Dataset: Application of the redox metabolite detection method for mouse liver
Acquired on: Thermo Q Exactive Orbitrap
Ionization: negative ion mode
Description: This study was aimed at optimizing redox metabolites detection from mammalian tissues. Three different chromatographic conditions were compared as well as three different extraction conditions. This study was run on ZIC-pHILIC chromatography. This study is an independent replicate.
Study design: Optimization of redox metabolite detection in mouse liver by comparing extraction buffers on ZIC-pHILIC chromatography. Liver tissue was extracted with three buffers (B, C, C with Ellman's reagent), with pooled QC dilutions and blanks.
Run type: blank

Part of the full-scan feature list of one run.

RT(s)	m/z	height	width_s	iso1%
198	115.077	5.0e5	11	-
198	165.020	3.4e5	15	-
198	76.970	3.2e5	9	-
198	96.978	1.3e5	11	-
199	135.945	2.7e5	9	-
199	93.035	2.0e5	21	8
199	133.087	1.7e5	15	-
201	172.958	6.0e5	15	-
201	101.061	2.2e5	14	-
201	100.986	2.1e5	14	-
201	87.045	1.6e5	14	-
202	182.965	3.9e5	15	-
202	96.978	1.3e5	5	-
204	73.030	1.4e5	26	-
206	394.966	2.4e5	4	15
209	112.986	1.2e6	5	-
209	89.025	4.8e5	5	-
210	115.040	1.8e5	8	-
210	96.978	1.3e5	9	-
212	94.981	3.7e6	5	-
213	89.025	4.6e5	8	-
213	117.020	2.7e5	18	-
213	147.030	2.4e5	180	-
213	87.045	1.9e5	23	-
213	123.902	1.4e5	169	-
215	91.022	8.2e5	6	-
215	129.092	2.3e5	17	-
216	135.971	8.4e5	9	-
216	101.061	2.3e5	18	-
221	94.981	3.8e6	6	-
221	121.030	5.1e5	5	-
221	166.055	3.1e5	47	-
221	93.035	1.7e5	9	-
222	112.986	1.1e6	9	-
222	91.022	8.0e5	8	-
222	89.024	4.5e5	6	-
222	182.964	3.7e5	412	-
222	151.040	1.6e5	23	-
224	154.948	1.7e5	38	-
225	95.980	2.1e5	6	-
